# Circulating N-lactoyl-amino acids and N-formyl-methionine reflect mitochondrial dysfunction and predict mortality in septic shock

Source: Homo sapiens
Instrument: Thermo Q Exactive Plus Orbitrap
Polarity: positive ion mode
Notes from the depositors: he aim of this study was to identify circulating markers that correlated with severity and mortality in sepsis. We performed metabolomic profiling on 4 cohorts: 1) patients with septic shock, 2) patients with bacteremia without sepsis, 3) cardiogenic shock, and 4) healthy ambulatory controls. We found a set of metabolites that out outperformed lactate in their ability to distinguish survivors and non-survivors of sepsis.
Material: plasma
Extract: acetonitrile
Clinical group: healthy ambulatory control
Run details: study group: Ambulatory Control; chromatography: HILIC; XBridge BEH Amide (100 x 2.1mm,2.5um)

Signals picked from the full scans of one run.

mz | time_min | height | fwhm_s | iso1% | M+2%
208.100 | 7.08 | 2.2e5 | 17 | 10 | -
304.162 | 7.08 | 3.9e4 | 12 | - | -
571.069 | 7.08 | 3.8e4 | 12 | - | -
218.109 | 7.08 | 3.6e4 | 6 | - | -
599.068 | 7.08 | 3.2e4 | 16 | - | -
278.987 | 7.10 | 7.0e5 | 12 | 7 | 11
151.983 | 7.10 | 4.1e4 | 16 | - | -
284.995 | 7.12 | 4.0e5 | 27 | 7 | 8
169.058 | 7.12 | 2.5e5 | 38 | 6 | -
306.977 | 7.12 | 2.0e5 | 31 | - | -
185.032 | 7.12 | 1.2e5 | 27 | - | -
196.010 | 7.12 | 7.8e4 | 26 | - | -
300.969 | 7.12 | 6.5e4 | 26 | - | -
214.059 | 7.12 | 6.4e4 | 24 | - | -
346.969 | 7.12 | 5.1e4 | 25 | - | -
155.043 | 7.12 | 4.7e4 | 26 | - | -
156.070 | 7.12 | 4.6e4 | 30 | - | -
593.050 | 7.12 | 4.2e4 | 13 | - | -
322.077 | 7.12 | 4.1e4 | 5 | - | -
120.011 | 7.12 | 4.1e4 | 57 | - | -
297.022 | 7.12 | 3.9e4 | 31 | - | -
193.010 | 7.12 | 3.7e4 | 20 | - | -
142.026 | 7.12 | 3.2e4 | 65 | - | -
375.098 | 7.14 | 7.2e4 | 60 | - | -
198.085 | 7.14 | 6.7e4 | 39 | - | -
194.033 | 7.14 | 6.3e4 | 39 | - | -
281.048 | 7.14 | 5.1e4 | 62 | - | -
322.951 | 7.14 | 4.3e4 | 26 | - | -
577.086 | 7.14 | 3.6e4 | 10 | - | -
139.050 | 7.14 | 3.3e4 | 51 | - | -
226.116 | 7.16 | 1.9e5 | 13 | - | -
233.150 | 7.16 | 1.8e5 | 8 | - | -
204.134 | 7.16 | 1.1e5 | 13 | - | -
225.123 | 7.18 | 3.5e5 | 8 | 10 | -
211.108 | 7.18 | 4.5e4 | 8 | - | -
242.090 | 7.20 | 1.4e5 | 12 | - | -
177.999 | 7.20 | 3.4e4 | 21 | - | -
302.135 | 7.23 | 2.0e5 | 14 | 13 | -
446.135 | 7.23 | 4.2e4 | 40 | - | -
104.071 | 7.25 | 2.3e5 | 76 | - | -
178.059 | 7.25 | 2.2e5 | 47 | - | -
164.921 | 7.25 | 8.3e4 | 68 | - | -
298.137 | 7.25 | 3.5e4 | 9 | - | -
314.111 | 7.25 | 3.1e4 | 7 | - | -
122.081 | 7.27 | 8.4e5 | 70 | - | -
430.161 | 7.27 | 7.1e4 | 66 | - | -
370.074 | 7.27 | 5.4e4 | 17 | - | -
142.939 | 7.27 | 5.1e4 | 69 | - | -
501.199 | 7.27 | 3.3e4 | 45 | - | -
290.171 | 7.29 | 7.7e4 | 7 | - | -
274.910 | 7.29 | 5.6e4 | 54 | - | -
318.177 | 7.29 | 4.3e4 | 8 | - | -
657.221 | 7.29 | 4.0e4 | 7 | - | -
108.056 | 7.29 | 4.0e4 | 75 | - | -
289.071 | 7.29 | 3.5e4 | 64 | - | -
184.073 | 7.34 | 7.0e5 | 20 | 5 | -
206.055 | 7.34 | 9.8e4 | 17 | - | -
316.921 | 7.34 | 3.3e4 | 47 | - | -
304.162 | 7.36 | 6.0e5 | 8 | 11 | -
232.141 | 7.36 | 5.5e4 | 11 | - | -
427.095 | 7.36 | 3.3e4 | 18 | - | -
259.140 | 7.38 | 4.0e4 | 20 | - | -
218.125 | 7.40 | 3.2e4 | 15 | - | -
234.918 | 7.42 | 1.7e5 | 55 | - | -
290.146 | 7.42 | 7.5e4 | 12 | - | -
160.901 | 7.42 | 7.1e4 | 66 | - | -
147.076 | 7.45 | 8.3e5 | 39 | - | -
144.928 | 7.45 | 6.0e5 | 51 | - | -
168.946 | 7.45 | 1.8e5 | 64 | - | -
184.108 | 7.45 | 1.0e5 | 15 | - | -
250.892 | 7.45 | 8.3e4 | 53 | - | -
250.949 | 7.45 | 6.4e4 | 53 | - | -
279.155 | 7.45 | 4.2e4 | 12 | - | -
276.155 | 7.47 | 1.2e5 | 11 | 13 | -
239.001 | 7.47 | 3.8e4 | 54 | - | -
262.140 | 7.49 | 4.8e4 | 11 | - | -
226.988 | 7.51 | 7.4e4 | 56 | - | -
78.956 | 7.51 | 6.4e4 | 70 | - | -
186.995 | 7.51 | 3.9e4 | 68 | - | -
689.211 | 7.51 | 3.3e4 | 8 | - | -
279.056 | 7.51 | 3.3e4 | 69 | - | -
146.926 | 7.53 | 4.6e4 | 58 | - | -
172.108 | 7.53 | 4.4e4 | 12 | - | -
184.920 | 7.56 | 6.9e4 | 64 | - | -
188.115 | 7.56 | 5.3e4 | 7 | - | -
375.224 | 7.56 | 4.4e4 | 7 | - | -
154.061 | 7.58 | 3.2e4 | 25 | - | -
204.148 | 7.60 | 1.9e5 | 13 | - | -
158.129 | 7.60 | 1.1e5 | 12 | - | -
225.132 | 7.60 | 3.3e4 | 12 | - | -
399.144 | 7.62 | 1.1e5 | 17 | 18 | -
203.143 | 7.62 | 9.8e4 | 12 | - | -
203.138 | 7.62 | 4.1e4 | 15 | - | -
155.129 | 7.62 | 3.1e4 | 12 | - | -
226.904 | 7.69 | 6.1e4 | 49 | - | -
242.642 | 7.69 | 3.8e4 | 9 | - | -
186.912 | 7.71 | 1.5e5 | 54 | - | -
258.980 | 7.71 | 5.1e4 | 58 | - | -
216.146 | 7.71 | 4.9e4 | 9 | - | -
268.915 | 7.71 | 3.7e4 | 46 | - | -
315.068 | 7.78 | 4.5e4 | 21 | - | -
202.886 | 7.82 | 5.1e4 | 50 | - | -
279.686 | 7.82 | 3.6e4 | 13 | - | -
228.145 | 7.82 | 3.5e4 | 12 | - | -
174.124 | 7.86 | 3.7e5 | 13 | - | -
289.151 | 7.89 | 9.5e4 | 11 | - | -
389.973 | 7.89 | 9.2e4 | 74 | - | -
262.907 | 7.89 | 7.7e4 | 37 | - | -
242.161 | 7.89 | 6.5e4 | 9 | - | -
242.907 | 7.89 | 5.8e4 | 31 | - | -
284.889 | 7.89 | 4.5e4 | 45 | - | -
178.009 | 7.89 | 3.1e4 | 61 | - | -
220.925 | 7.91 | 1.1e5 | 30 | - | -
361.020 | 7.91 | 7.4e4 | 55 | - | -
107.967 | 7.91 | 6.0e4 | 47 | - | -
221.150 | 7.91 | 4.1e4 | 8 | - | -
142.948 | 7.93 | 5.7e5 | 43 | - | -
164.930 | 7.93 | 5.3e5 | 50 | - | -
236.998 | 7.93 | 1.2e5 | 71 | - | -
204.134 | 7.93 | 4.0e4 | 8 | - | -
246.933 | 7.93 | 3.4e4 | 47 | - | -
144.113 | 7.95 | 2.2e5 | 5 | 9 | -
180.904 | 7.95 | 1.4e5 | 49 | - | -
190.132 | 7.95 | 1.2e5 | 9 | - | -
75.055 | 7.97 | 3.6e5 | 71 | - | -
158.092 | 7.99 | 6.2e5 | 5 | - | -
260.172 | 7.99 | 2.1e5 | 10 | - | -
211.117 | 7.99 | 9.7e4 | 11 | - | -
141.114 | 7.99 | 8.2e4 | 11 | - | -
233.098 | 7.99 | 3.5e4 | 6 | - | -
112.087 | 8.02 | 4.3e5 | 5 | - | -
117.074 | 8.02 | 1.8e5 | 6 | - | -
241.064 | 8.02 | 1.0e5 | 7 | - | -
275.038 | 8.02 | 4.7e4 | 32 | - | -
297.020 | 8.02 | 4.2e4 | 11 | - | -
259.064 | 8.02 | 3.3e4 | 5 | - | -
325.047 | 8.04 | 6.0e4 | 6 | - | -
259.075 | 8.04 | 4.8e4 | 7 | - | -
301.086 | 8.04 | 4.5e4 | 7 | - | -
542.102 | 8.04 | 4.4e4 | 10 | - | -
128.095 | 8.04 | 4.1e4 | 11 | - | -
88.076 | 8.06 | 6.7e5 | 74 | - | -
70.065 | 8.06 | 6.5e5 | 4 | 9 | -
177.061 | 8.06 | 2.5e5 | 30 | - | -
146.092 | 8.06 | 2.0e5 | 10 | - | -
235.057 | 8.06 | 1.9e5 | 11 | - | -
175.144 | 8.06 | 1.8e5 | 11 | - | -
148.108 | 8.06 | 1.7e5 | 7 | - | -
175.092 | 8.06 | 1.6e5 | 10 | - | -
173.103 | 8.06 | 9.7e4 | 13 | - | -
73.063 | 8.06 | 8.1e4 | 7 | - | -
415.176 | 8.06 | 7.9e4 | 5 | - | -
131.094 | 8.06 | 7.6e4 | 6 | - | -
520.121 | 8.06 | 6.9e4 | 10 | - | -
217.053 | 8.06 | 6.4e4 | 7 | - | -
513.151 | 8.06 | 5.8e4 | 7 | - | -
257.039 | 8.06 | 4.9e4 | 5 | - | -
116.082 | 8.06 | 4.7e4 | 7 | - | -
373.154 | 8.06 | 4.3e4 | 6 | - | -
511.173 | 8.06 | 4.3e4 | 15 | - | -
363.246 | 8.06 | 4.0e4 | 7 | - | -
125.082 | 8.06 | 3.9e4 | 15 | - | -
198.097 | 8.06 | 3.6e4 | 6 | - | -
205.155 | 8.08 | 7.5e5 | 12 | 10 | -
128.953 | 8.08 | 6.2e5 | 5 | - | -
371.212 | 8.08 | 4.9e5 | 9 | 13 | -
175.129 | 8.08 | 4.4e5 | 17 | - | -
213.075 | 8.08 | 4.0e5 | 13 | - | -
74.096 | 8.08 | 3.1e5 | 86 | - | -
175.107 | 8.08 | 2.5e5 | 20 | - | -
179.090 | 8.08 | 1.7e5 | 11 | - | -
393.194 | 8.08 | 1.6e5 | 7 | - | -
174.088 | 8.08 | 1.2e5 | 12 | - | -
295.078 | 8.08 | 1.2e5 | 11 | - | -
144.982 | 8.08 | 1.1e5 | 295 | - | -
74.023 | 8.08 | 9.0e4 | 9 | - | -
351.172 | 8.08 | 7.7e4 | 6 | - | -
99.067 | 8.08 | 7.3e4 | 367 | - | -
253.096 | 8.08 | 7.0e4 | 12 | - | -
491.169 | 8.08 | 5.9e4 | 11 | - | -
489.191 | 8.08 | 5.8e4 | 11 | - | -
168.096 | 8.08 | 4.5e4 | 454 | - | -
193.035 | 8.08 | 4.2e4 | 9 | - | -
138.055 | 8.08 | 3.1e4 | 392 | - | -
282.078 | 8.08 | 3.1e4 | 10 | - | -
246.181 | 8.10 | 5.4e5 | 7 | 15 | -
99.092 | 8.10 | 2.5e5 | 4 | - | -
131.129 | 8.10 | 7.9e4 | 16 | - | -
87.079 | 8.10 | 6.8e4 | 16 | - | -
146.980 | 8.10 | 5.4e4 | 228 | - | -
215.073 | 8.10 | 4.6e4 | 7 | - | -
180.074 | 8.10 | 4.5e4 | 10 | - | -
333.033 | 8.10 | 3.6e4 | 12 | - | -
70.065 | 8.12 | 8.3e5 | 9 | 7 | -
98.096 | 8.12 | 6.2e5 | 4 | - | -
112.087 | 8.12 | 6.0e5 | 9 | 9 | -
131.090 | 8.12 | 5.7e5 | 4 | - | -
145.108 | 8.12 | 4.8e5 | 10 | - | -
85.076 | 8.12 | 2.6e5 | 16 | - | -
129.113 | 8.12 | 2.0e5 | 11 | - | -
